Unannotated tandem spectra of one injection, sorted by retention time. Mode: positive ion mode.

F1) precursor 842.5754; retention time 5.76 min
    59.0632/42
    264.2708/29
    339.2906/14
    389.3052/10
    530.5298/23
    548.5342/61
    566.5528/17
    710.5851/372
    728.5995/101
    784.4874/7
    784.5732/36
    790.5463/10
    808.5560/195
    825.5684/16
    825.6035/12
    831.5809/17
    838.6693/9
    842.5771/999

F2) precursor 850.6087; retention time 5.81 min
    184.0733/127
    577.5129/18
    651.5122/19
    665.5252/13
    665.5483/48
    752.6093/41
    752.6300/20
    790.5142/28
    792.5529/999
    806.5783/14
    850.6133/284

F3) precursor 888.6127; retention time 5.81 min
    184.0734/74
    611.5386/999
    703.5628/11
    827.9209/14
    830.5665/680
    871.5688/321
    888.6096/190

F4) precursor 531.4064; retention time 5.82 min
    73.0451/6
    105.0015/137
    111.1165/7
    123.0101/15
    123.1173/22
    273.1902/108
    291.1947/156
    337.1332/36
    345.1952/36
    345.2137/136
    390.9741/39
    458.3810/42
    458.4059/119
    529.7059/45
    531.4015/999

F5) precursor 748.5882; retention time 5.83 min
    124.9974/20
    184.0723/303
    185.0780/28
    437.3439/14
    454.2883/19
    562.5334/40
    563.5093/193
    573.6574/38
    575.5002/590
    607.4952/22
    644.4468/11
    645.4163/34
    645.4607/46
    690.5416/999
    703.5995/30
    731.4965/18
    731.5305/34
    748.5781/956

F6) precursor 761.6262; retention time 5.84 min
    184.0738/304
    685.5624/15
    703.5719/999
    761.6241/122

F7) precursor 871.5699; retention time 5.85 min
    545.4960/14
    611.5405/999
    686.6268/23
    703.5693/126
    725.5403/128
    725.5710/37
    774.5418/40
    811.4493/119
    811.5693/25
    813.5386/17
    813.5909/83
    837.5763/17
    871.5682/517

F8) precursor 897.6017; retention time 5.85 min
    184.0728/186
    685.5698/11
    703.5706/999
    897.5975/180

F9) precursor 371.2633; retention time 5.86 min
    116.9673/247
    118.9201/74
    129.0580/53
    136.9305/49
    162.9483/236
    195.0356/387
    239.1350/49
    240.0303/144
    264.2711/331
    268.9613/51
    311.0053/194
    329.0043/304
    354.2012/59
    354.3718/233
    354.3973/187
    362.2571/283
    362.2885/139
    371.2646/999

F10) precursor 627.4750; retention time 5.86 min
    132.0475/27
    149.0760/60
    261.1278/33
    261.2179/10
    331.3388/12
    349.3432/12
    375.3668/25
    378.3701/29
    378.3889/17
    403.3487/24
    420.3827/182
    420.4140/13
    479.4013/19
    497.4126/999
    609.4626/426
    627.4746/222

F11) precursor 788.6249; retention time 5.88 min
    184.0735/239
    603.5281/85
    647.5006/999
    669.4409/19
    728.5146/157
    730.5391/86
    770.6144/13
    788.6210/837

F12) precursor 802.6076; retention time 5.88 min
    184.0737/135
    617.5386/11
    619.4509/12
    619.4778/11
    647.5107/15
    743.4573/26
    744.5516/999
    802.6080/171

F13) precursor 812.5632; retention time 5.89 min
    184.0719/12
    313.2666/17
    339.2930/25
    341.3022/22
    361.2789/11
    385.2729/61
    535.5037/43
    553.5187/17
    626.5258/12
    627.4313/15
    627.5311/999
    653.5578/11
    671.5015/825
    730.5234/54
    732.5995/38
    752.4513/34
    753.5372/16
    768.5131/38

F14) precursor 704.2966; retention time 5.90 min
    86.0980/22
    125.0007/39
    184.0744/999
    185.0778/32
    685.5638/17

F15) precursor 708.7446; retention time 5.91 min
    86.0985/20
    125.0005/44
    184.0740/999
    185.0771/487
    186.0784/248
    706.2665/68

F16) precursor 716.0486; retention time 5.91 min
    184.0738/413
    185.0775/47
    542.4841/12
    573.4885/24
    574.4890/373
    666.4789/17
    703.5717/34
    706.5350/790
    707.5391/999
    708.5397/418

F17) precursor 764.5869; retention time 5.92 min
    184.0742/179
    577.5164/25
    578.5199/35
    579.5242/161
    623.5007/101
    706.5351/999

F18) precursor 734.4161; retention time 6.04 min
    86.0980/22
    125.0002/49
    184.0737/999
    185.0768/272
    186.0777/81
    732.1981/15

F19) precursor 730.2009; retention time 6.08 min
    86.0971/21
    125.0001/29
    166.0632/10
    184.0728/999
    711.5735/12
    711.6005/13
    728.2227/11

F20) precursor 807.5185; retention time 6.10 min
    86.0976/26
    124.9999/67
    184.0729/999
    185.0759/351
    496.3376/20
    497.3388/20
    804.9739/137

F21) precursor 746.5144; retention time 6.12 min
    184.0709/24
    286.2419/22
    307.2839/20
    310.2732/27
    311.2604/27
    312.2521/27
    337.2695/21
    339.2874/149
    362.2459/93
    385.2733/263
    508.2787/20
    548.4793/21
    549.4787/22
    603.5203/192
    605.4987/61
    728.5127/19
    728.5804/22
    746.5252/999

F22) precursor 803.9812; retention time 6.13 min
    146.9827/39
    184.0719/718
    367.1959/214
    603.5155/177
    603.5402/390
    604.5104/118
    604.5359/999
    605.6049/393
    623.5952/80
    732.5662/43
    745.5621/623
    745.5890/87
    760.5024/44
    782.5647/268
    786.5432/179
    786.5670/45
    787.4280/45

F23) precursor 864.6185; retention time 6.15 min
    184.0732/110
    679.5630/172
    723.5276/83
    806.5653/999

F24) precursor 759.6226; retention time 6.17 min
    86.0980/21
    125.0004/49
    184.0738/999
    185.0768/319
    724.5719/14
    757.1273/97

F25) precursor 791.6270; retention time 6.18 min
    184.0734/313
    185.0761/33
    369.3499/31
    370.3537/30
    404.3905/10
    604.5368/38
    605.5403/34
    606.5444/116
    650.5250/38
    732.5503/107
    733.5559/999
    758.5664/37
    759.5737/33
    782.5683/387
    783.5726/329

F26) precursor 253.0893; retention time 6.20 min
    59.0637/335
    88.9385/33
    114.9529/26
    116.9686/763
    134.9812/61
    152.9872/17
    195.0369/999
    253.0920/87

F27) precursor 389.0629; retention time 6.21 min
    116.9684/295
    134.9799/50
    152.9892/26
    195.0366/999
    329.0065/17
    371.0533/184
    389.0646/65

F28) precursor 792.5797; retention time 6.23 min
    184.0739/279
    185.0752/14
    603.5281/40
    605.5400/17
    606.5286/9
    607.5494/43
    621.4810/14
    623.5015/121
    651.5302/52
    734.5530/53
    758.5677/205
    759.5723/135
    780.5518/66
    782.5670/72
    783.5674/71
    784.5731/63
    785.5731/21
    792.5832/999

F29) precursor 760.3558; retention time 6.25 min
    86.0979/24
    125.0004/44
    184.0737/999
    185.0762/214
    186.0781/48
    757.1240/10
    758.1379/17

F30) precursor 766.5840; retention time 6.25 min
    184.0737/24
    623.5024/108
    624.5059/189
    625.5085/999
    758.5684/24

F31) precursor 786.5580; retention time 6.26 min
    164.0097/43
    184.0735/999
    185.0765/170
    186.0773/93
    487.2229/33
    597.4814/56
    601.5151/339
    623.5046/135
    645.4818/686
    663.4936/42
    743.4576/445
    769.5815/31
    784.0419/35

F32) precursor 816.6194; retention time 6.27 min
    184.0739/136
    631.5517/17
    758.5658/999
    816.6179/147

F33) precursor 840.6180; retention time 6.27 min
    184.0731/127
    655.5583/69
    699.5328/100
    782.5658/999
    840.6087/172

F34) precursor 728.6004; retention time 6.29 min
    184.0740/57
    262.2518/117
    263.2562/140
    264.2655/69
    265.2734/49
    280.2679/24
    281.2670/25
    529.5095/25
    530.5208/76
    531.5319/24
    546.5226/47
    547.5283/103
    548.5316/288
    565.5409/22
    566.5432/111
    587.5015/383
    708.5757/33
    710.5804/999

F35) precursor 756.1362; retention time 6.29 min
    146.9773/72
    184.0739/789
    317.2937/70
    559.7699/93
    560.5147/94
    561.5342/999
    571.4705/165
    572.4680/189
    694.5113/52
    696.4467/52
    696.4764/130
    731.5953/334
    733.5702/107
    734.5395/80
    734.5644/54
    734.5873/54
    753.2814/81
    753.6107/135

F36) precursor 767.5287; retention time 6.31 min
    184.0746/88
    185.0764/9
    573.5364/27
    623.5026/37
    624.5038/152
    625.5096/182
    626.5153/801
    732.5504/18
    758.5701/149
    759.5759/83
    767.5383/999

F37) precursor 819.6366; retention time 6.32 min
    184.0743/283
    185.0755/63
    186.0774/29
    603.5330/107
    639.5593/32
    647.5060/66
    650.5240/142
    657.5728/34
    739.6183/43
    760.5753/211
    761.5764/999
    771.4917/36
    785.5816/28
    802.5831/36
    806.5652/43
    807.5735/58
    808.5836/273
    808.6195/53

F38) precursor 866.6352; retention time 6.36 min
    184.0729/111
    681.5732/25
    808.5807/999
    866.6326/171

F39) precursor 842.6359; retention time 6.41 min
    184.0735/117
    701.5370/16
    784.5817/999
    842.6337/178

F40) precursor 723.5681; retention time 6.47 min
    184.0755/146
    285.2435/248
    286.2428/289
    287.2484/212
    313.2734/224
    314.2766/483
    315.2802/329
    316.2837/144
    523.4736/141
    524.4741/576
    525.4753/368
    526.4785/841
    542.4849/219
    543.4816/185
    544.4810/186
    580.5283/260
    718.5629/161
    723.5636/999

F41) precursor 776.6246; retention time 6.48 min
    184.0730/189
    591.5334/206
    607.4960/10
    635.5390/40
    718.5733/999
    776.6130/311

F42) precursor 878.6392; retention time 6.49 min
    184.0713/121
    605.5298/25
    605.5558/123
    606.5502/148
    693.5822/329
    791.5074/169
    791.5633/141
    818.5257/215
    820.5856/999
    820.6174/57

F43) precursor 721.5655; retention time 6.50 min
    184.0733/57
    185.0784/31
    186.0800/14
    211.2054/10
    285.2435/296
    286.2462/235
    313.2734/346
    314.2770/319
    522.7899/10
    523.4685/214
    524.4748/999
    541.4796/49
    542.4871/226
    578.5194/60
    704.5410/34
    721.5665/784

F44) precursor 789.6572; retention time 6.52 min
    184.0742/246
    603.5355/82
    604.5364/703
    605.5498/34
    648.5069/19
    713.5950/11
    731.6044/999
    746.4705/13
    789.6544/81

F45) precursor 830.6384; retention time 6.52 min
    184.0739/144
    631.5615/17
    632.6423/12
    770.0878/13
    772.5817/999
    830.6364/258

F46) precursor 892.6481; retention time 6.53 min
    184.0760/113
    532.5308/20
    576.3106/71
    615.5669/161
    630.6052/40
    707.5778/155
    707.6031/37
    734.5580/93
    735.5588/30
    772.5136/39
    790.6713/25
    792.6526/137
    794.6465/85
    831.9483/20
    832.5317/980
    834.5933/999
    834.6739/21
    875.5862/81

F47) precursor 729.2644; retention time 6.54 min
    184.0760/11
    254.2428/53
    266.2761/14
    284.2929/204
    285.2401/119
    311.2523/15
    311.2710/59
    339.2943/31
    390.2766/74
    548.5352/915
    566.5543/999
    567.5583/338

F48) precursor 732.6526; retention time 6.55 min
    86.0981/20
    125.0003/46
    184.0738/999
    185.0769/315
    714.5967/80
    730.2558/46

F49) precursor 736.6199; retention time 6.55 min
    86.0981/23
    125.0005/53
    184.0738/999
    185.0768/511
    186.0783/240
    339.2895/70
    398.2453/33
    497.3414/16
    498.3452/16
    595.5071/28
    734.2078/83

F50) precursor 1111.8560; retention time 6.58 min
    184.0744/212
    719.5502/155
    731.5906/107
    731.6176/394
    731.6567/123
    732.5826/148
    732.6297/246
    734.5660/999
    735.5648/716
    736.5739/305
    753.5764/300
    754.5883/325
    754.6097/125
    755.5961/125
    756.5338/430
    760.5765/209
    761.5828/126
    1111.8566/111

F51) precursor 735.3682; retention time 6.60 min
    86.0971/18
    125.0000/38
    184.0731/999
    185.0757/96
    733.2234/11

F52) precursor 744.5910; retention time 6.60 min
    184.0733/337
    252.2680/44
    264.2683/241
    282.2783/34
    300.2886/24
    534.5226/95
    546.5226/422
    548.5377/60
    564.5334/468
    582.5430/48
    602.5184/10
    603.5228/71
    726.5847/844
    742.1967/12
    744.5868/999

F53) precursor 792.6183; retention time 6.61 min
    184.0732/431
    526.3265/17
    605.5466/156
    606.5519/230
    607.5547/999
    651.5317/279
    734.5651/195
    760.5790/39
    790.0487/11

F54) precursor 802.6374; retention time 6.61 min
    184.0715/311
    265.2621/38
    603.5321/140
    606.5287/58
    606.5590/58
    607.5347/51
    607.5737/43
    617.5447/462
    622.5451/59
    623.5632/59
    629.5405/133
    687.6130/62
    744.5866/999
    767.5708/49
    784.5934/82
    784.6329/99
    785.5813/66
    802.6301/788

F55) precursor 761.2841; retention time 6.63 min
    86.0981/49
    125.0005/100
    166.0634/15
    184.0734/999
    184.8499/11
    184.9622/32
    185.0757/109
    478.3276/11
    496.3398/28
    504.3421/13
    577.5133/13
    758.1461/47
    759.1435/35

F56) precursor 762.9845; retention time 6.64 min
    86.0979/30
    125.0003/66
    184.0733/999
    185.0764/475
    186.0780/216
    497.3410/12
    498.3443/11
    727.5873/24
    745.6038/12
    760.1407/72

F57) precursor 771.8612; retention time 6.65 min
    146.9810/17
    184.0730/264
    185.0766/22
    186.0773/14
    504.3472/16
    577.5137/42
    599.4967/106
    723.4923/157
    760.5821/999
    761.5854/127
    762.5870/168
    763.5925/163
    764.5946/91
    765.5904/14

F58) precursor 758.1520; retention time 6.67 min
    86.0968/19
    125.0001/35
    184.0731/999
    739.6134/37

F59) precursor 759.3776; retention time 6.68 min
    124.9973/44
    184.0735/999
    185.0771/129
    186.0677/42
    618.5587/43
    740.6100/12
    757.6292/36

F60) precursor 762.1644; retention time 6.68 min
    86.0980/36
    125.0005/84
    166.0628/12
    184.0734/999
    185.0763/330
    186.0776/15
    496.3380/12
    497.3410/15
    759.1419/60
    760.5866/11

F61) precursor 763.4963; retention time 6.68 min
    86.0979/23
    124.9998/39
    184.0736/999
    185.0766/368
    186.0779/229
    187.0804/27

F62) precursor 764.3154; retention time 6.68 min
    86.0989/28
    125.0007/53
    184.0732/999
    185.0767/420
    186.0776/290
    187.0806/38
    760.5891/46
    761.1324/28
    761.5886/50

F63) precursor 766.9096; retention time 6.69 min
    184.0719/25
    185.0750/11
    186.0763/20
    187.0804/14
    239.2427/10
    339.2897/13
    341.3042/32
    356.2898/11
    577.5260/36
    583.5219/19
    625.4520/10
    625.5154/999
    760.5960/11

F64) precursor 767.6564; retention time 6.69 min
    145.1060/11
    184.0703/36
    328.2678/12
    341.3062/42
    342.3059/16
    578.5242/38
    578.5392/10
    584.5241/41
    624.4944/11
    625.5137/98
    626.5190/999
    626.5787/16
    708.5167/40
    757.6233/29
    760.5759/68

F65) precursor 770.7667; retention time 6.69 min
    125.0017/19
    184.0736/999
    185.0761/75
    186.0789/29
    264.2694/23
    572.5366/48
    590.5494/69
    608.5753/16
    629.5396/137
    752.6011/143
    760.5793/410
    761.5852/909
    762.5878/828
    763.5897/283
    768.1103/25

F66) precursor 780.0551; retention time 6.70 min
    184.0722/17
    478.3267/129
    479.3253/17
    504.3413/201
    505.3461/48
    577.5153/94
    578.5315/22
    594.5317/22
    638.9294/18
    651.4475/16
    651.9393/48
    739.4583/29
    760.5800/58
    761.5791/35
    762.6019/21
    763.6099/26
    777.5689/24
    780.0574/999

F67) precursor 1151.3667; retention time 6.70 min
    184.0725/59
    599.4941/26
    723.4910/76
    748.5839/14
    760.5804/869
    761.5833/53
    780.0439/11
    782.5603/999
    783.5719/44
    1151.3608/224

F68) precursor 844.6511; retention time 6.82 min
    184.0734/115
    786.5972/999
    844.6502/145

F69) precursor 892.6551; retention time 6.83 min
    184.0726/137
    264.2604/16
    339.2849/51
    542.2902/15
    587.5171/20
    588.5488/62
    589.5414/206
    632.6236/18
    707.5952/804
    794.6793/125
    810.5758/53
    812.6964/23
    834.5967/999
    838.5712/14
    838.6223/24
    856.6066/19
    874.6105/28
    889.6965/41

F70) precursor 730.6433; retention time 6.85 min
    264.2688/167
    265.2727/173
    266.2754/61
    282.2794/21
    283.2820/20
    341.2972/23
    520.5371/17
    530.5243/20
    531.5306/37
    532.5327/73
    548.5407/55
    549.5403/131
    550.5445/314
    568.5531/49
    577.5145/36
    589.5276/27
    711.5894/40
    712.5955/999

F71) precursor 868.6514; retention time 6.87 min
    184.0736/121
    683.5922/150
    727.5608/20
    810.5982/999

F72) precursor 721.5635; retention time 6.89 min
    124.9999/23
    184.0733/999
    185.0759/160
    578.5211/137
    579.5244/138
    580.5266/540
    719.2715/22

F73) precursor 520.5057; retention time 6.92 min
    252.2650/87
    264.2677/856
    265.2559/14
    282.2749/118
    282.2917/37
    380.3557/34
    502.4979/44
    502.5077/10
    520.5044/999

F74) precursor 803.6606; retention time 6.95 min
    184.0731/158
    185.0756/23
    603.5324/21
    604.5344/93
    651.5416/24
    744.5898/93
    745.5903/999

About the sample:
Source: Mus musculus
Method: positive ion mode
Health: control
Material: Sciatic Nerve
Genotype: db/m control
Study: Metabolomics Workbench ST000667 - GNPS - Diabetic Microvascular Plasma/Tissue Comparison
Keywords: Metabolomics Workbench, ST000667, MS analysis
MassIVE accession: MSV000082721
